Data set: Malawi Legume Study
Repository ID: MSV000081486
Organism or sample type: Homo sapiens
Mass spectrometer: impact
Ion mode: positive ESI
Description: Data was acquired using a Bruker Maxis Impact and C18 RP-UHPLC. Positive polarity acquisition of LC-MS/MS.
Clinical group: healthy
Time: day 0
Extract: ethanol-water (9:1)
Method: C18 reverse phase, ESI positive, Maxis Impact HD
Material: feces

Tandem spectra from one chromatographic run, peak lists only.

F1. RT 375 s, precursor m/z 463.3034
strong (>30%): 463.3048
medium (5-30%): 402.1734 333.0751 285.0272 127.9616 199.1002 283.1578 293.3017 418.2046 127.0363 134.9980 145.0156 315.1848 184.9706 244.9776 275.0044 351.0872
weak (<5%): 247.0648 282.8918 310.3067 405.2358 444.2800 338.1528 351.3329 420.8636 407.1982 227.1257

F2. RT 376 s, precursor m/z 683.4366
strong (>30%): 683.4409
medium (5-30%): 371.0151 218.8510 636.9889 495.2662 163.0462 525.5067 621.3574 156.0761 272.0568 347.2236 414.3026 610.5046 638.6478 496.2220 634.1187 656.2269 221.2779 341.2060 372.1739 636.4752 679.9878 231.1124 298.8539 341.2811 681.3217
weak (<5%): 295.1887 311.2563 420.1675 465.2469 520.1904 597.3234 660.9720 680.5026 177.0074 186.0865

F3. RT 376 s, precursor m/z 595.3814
strong (>30%): 595.3820
medium (5-30%): 509.2696 285.0752 593.3660 510.2076 339.2907
weak (<5%): 231.1341 484.9966 314.2131 433.2286 534.0047 448.0264 451.1518 462.1835 196.9010 174.0270 469.2491 267.1602 463.4712 303.1837 430.9041 523.5956 117.0678 198.8667 145.0155 171.0327 309.1219 230.1140 293.0962 294.9709 243.1199 301.1530 209.1012 304.1428 315.1912 327.1629

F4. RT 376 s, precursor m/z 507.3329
strong (>30%): 507.3316
medium (5-30%): 142.0249 369.3498 140.0676
weak (<5%): 121.1081 95.0838 326.2936 306.1271 446.9091 337.2796 380.1804 171.0682 248.2393 259.1766 370.3615 484.0183 203.0402 367.2223 465.2381 259.2523 264.9917 391.2107 421.2394 370.3233 235.2443 458.0089 104.1046 312.2637 464.5237 161.1313 255.0917 304.9809 359.0810 422.1993 461.1693 142.0584

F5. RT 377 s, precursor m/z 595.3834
strong (>30%): 595.3849
weak (<5%): 509.2946 170.0940 331.1611 184.0721 511.2695 306.0141 429.2289 593.8486 394.9855 431.7834 230.1042 510.2794 534.0310 542.9765 564.0496 105.0937 210.9032 427.0029 550.0096 593.2474 313.1560 339.2905 150.0788 265.0156 279.1740 550.2193 249.9753 291.2503 244.8752 398.3144 419.1795 592.3285 357.1325 443.2765 104.1060

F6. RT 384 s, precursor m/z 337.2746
strong (>30%): 337.2749
medium (5-30%): 335.2414 207.0761 235.0357 238.2241 319.2723 319.3138 92.9736 296.1952 285.2634 127.0702 295.2204 265.2816 83.0867 95.0830 194.9973 305.1035 306.0028 301.2481 87.0416 93.0730 289.1664 331.1404 335.2022
weak (<5%): 184.0743 311.1088

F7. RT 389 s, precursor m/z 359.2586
strong (>30%): 359.2590
medium (5-30%): 357.2478
weak (<5%): 301.2528 356.2913 340.2831 340.3624 211.1299 302.0504 326.3508 217.1935 83.0898 274.2602 301.9073 81.0692 236.0684 341.2758 149.0608 176.1563 331.1794 133.0194 207.2176 283.2577 301.1430 351.2212 192.8846 158.9606 251.1969 261.0960 301.1729 131.0001 357.3324 342.2496 351.6783

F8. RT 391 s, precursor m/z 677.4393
strong (>30%): 351.2539 349.1816
medium (5-30%): 352.2533 350.1823

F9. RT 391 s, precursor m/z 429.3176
strong (>30%): 429.3235 427.3632 85.0300
medium (5-30%): 426.3623 266.1589 359.2695 368.2861 85.0170 341.1047 368.7572 235.1072 311.2632 83.0855 115.0071 313.1631 376.8403 418.2616 360.2568 427.3129 150.9270 169.0242 321.2049 395.2254 311.1198 383.1902 391.1575 427.2388 152.8946 366.1914 375.2195 133.0311 161.0652 163.0182 233.2280 407.0974 408.2642

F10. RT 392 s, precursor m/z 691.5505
strong (>30%): 351.2521 363.2897
medium (5-30%): 352.2553 364.2938
weak (<5%): 349.1772

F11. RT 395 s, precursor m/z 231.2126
strong (>30%): 231.2150
medium (5-30%): 149.1334 199.1325 190.1296 135.1200 105.0722 178.1367 189.1086 173.1016 95.0819 79.0537 93.0691 121.1030 151.0907 169.1244 92.0586 208.1423 119.0732 227.0733 109.1001 175.1567 105.0438 107.0846 178.9450

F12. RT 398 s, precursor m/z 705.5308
strong (>30%): 391.2486
medium (5-30%): 392.2524 337.2758 337.1071

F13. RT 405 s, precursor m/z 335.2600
strong (>30%): 335.2610
medium (5-30%): 331.2188 280.2098 259.0439 151.0925 193.1237 333.1792 319.2663 105.0770 119.0842 151.0563 205.9855 313.0835 95.0477 190.9957 194.1167 273.2165 317.2506 318.2363 317.2877 111.0877 279.9683

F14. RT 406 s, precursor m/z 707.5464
strong (>30%): 377.2702 353.2682
medium (5-30%): 378.2725 354.2747

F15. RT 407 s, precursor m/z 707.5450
strong (>30%): 377.2694
medium (5-30%): 353.2693 378.2718 184.0736
weak (<5%): 354.2780

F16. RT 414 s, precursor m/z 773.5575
strong (>30%): 393.2639 403.2831
medium (5-30%): 394.2687 404.2878

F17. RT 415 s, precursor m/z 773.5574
strong (>30%): 393.2639 403.2838
medium (5-30%): 394.2662 404.2866 405.2868
weak (<5%): 395.2637

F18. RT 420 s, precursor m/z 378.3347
strong (>30%): 378.3383
medium (5-30%): 311.1913 329.2083
weak (<5%): 209.0378 324.9592 364.3946 351.0200 375.2617 172.0029 207.1777 220.1995 337.9754 283.2353 336.2895 110.9777 265.0817 195.1234 311.0086 315.2390 343.2381

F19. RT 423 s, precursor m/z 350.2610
strong (>30%): 350.2603
medium (5-30%): 112.0296 331.2128 313.2043 231.1436 222.1427 314.2808 223.0520 149.0146 239.2503 240.1579 229.1546 330.2820 85.0948
weak (<5%): 226.1394 299.1396 337.1464 233.2413 296.1893 132.0057 125.1296 316.2733 83.0883 130.9989 150.0185 221.2257 123.1149 113.0564 147.1199 257.2307 286.1974 240.2336 307.2274 133.0010

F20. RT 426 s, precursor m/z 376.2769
strong (>30%): 376.2765 339.2246
medium (5-30%): 112.0281 149.0134 265.2489 244.1526 223.0542 260.1323 247.2491 273.0998 358.2986 321.2133 357.2314 181.0532
weak (<5%): 216.1372 322.2199 84.8972 153.1236 165.0166 131.0005 245.1063 339.2831 95.0895 246.1508 358.2303 191.1630 207.1324 212.2065 241.0553 331.1064 374.2542 83.0490 357.1917 121.1009 149.0880 211.2085

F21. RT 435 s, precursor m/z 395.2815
strong (>30%): 395.2776
medium (5-30%): 337.2795 81.0722 360.2392 393.2820 169.0805 260.2457 87.0812 138.1380 341.0882 340.2308 377.2698
weak (<5%): 311.1942 337.2089 121.0977 166.9875 192.9240 240.8831 205.1227 240.2444 375.4521 93.0727 326.8276

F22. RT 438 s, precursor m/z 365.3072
strong (>30%): 365.3093
medium (5-30%): 347.3065 346.2812 204.8955 101.0595 138.0731 295.2126 343.9673 120.0792 318.1584 162.9924 264.2759
weak (<5%): 294.1321

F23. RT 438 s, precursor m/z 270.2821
strong (>30%): 270.2825
medium (5-30%): 139.1129 213.1289 97.1004 153.1691 85.1042 233.2289 251.2351 268.2790 155.0759 131.0868 224.1970
weak (<5%): 170.1567

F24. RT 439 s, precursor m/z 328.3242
strong (>30%): 328.3243
medium (5-30%): 310.3164 311.2974 197.0802 98.1047 285.2846 309.2639 95.0845 110.1017 267.2812
weak (<5%): 183.0600 281.0135 249.2535 194.1407 294.2788 228.9037 303.2484

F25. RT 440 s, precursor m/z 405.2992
strong (>30%): 405.3009
medium (5-30%): 357.3368 80.9484 264.2607 95.0854 344.0869 331.1649 345.2366 125.0723 380.1457 262.7234
weak (<5%): 338.0127 379.8269 403.2509 184.0698 263.1665 402.9966

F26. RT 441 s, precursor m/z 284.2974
strong (>30%): 284.2985
medium (5-30%): 159.0089 178.9153 202.9158 234.0051 247.2298 136.1223 123.1194 242.2492
weak (<5%): 81.0698 247.1460 260.9059

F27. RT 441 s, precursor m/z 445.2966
strong (>30%): 445.2926
medium (5-30%): 164.1537 304.1417 209.0717 101.0709 119.0843 233.0410 345.2097 405.1726 123.1197 156.9965 393.1934 443.3809 323.2616 351.2315 357.6830 385.8045 443.2246

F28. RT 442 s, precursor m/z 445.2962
strong (>30%): 445.2962
medium (5-30%): 443.3360
weak (<5%): 386.2813 166.9945 379.1159 385.2680 329.0518 363.2073 283.0800 387.1763 389.2425 408.3967 148.9370 363.2291 387.8295 408.1717 234.0237 163.0266 409.1833 443.1646 443.2968

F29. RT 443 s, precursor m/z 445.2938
strong (>30%): 445.2962
medium (5-30%): 443.3349 438.8899 432.3362 410.1184 277.1556 333.1166 159.0347 85.0265 164.1527 413.2632 406.9875 417.3715 107.0815 155.0981 302.9054 135.1148 173.0574 205.0970 300.8270 335.1923 400.8770 184.9255 235.0564 285.2251 399.7987 151.0598 158.9686 329.1192 425.3595 354.9365 385.2853

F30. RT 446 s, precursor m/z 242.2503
strong (>30%): 242.2488
medium (5-30%): 98.9748
weak (<5%): 184.0935 83.0505 84.0798 182.9880 198.0854 223.1045 225.2379 233.1359 224.2351 83.0218 187.8440
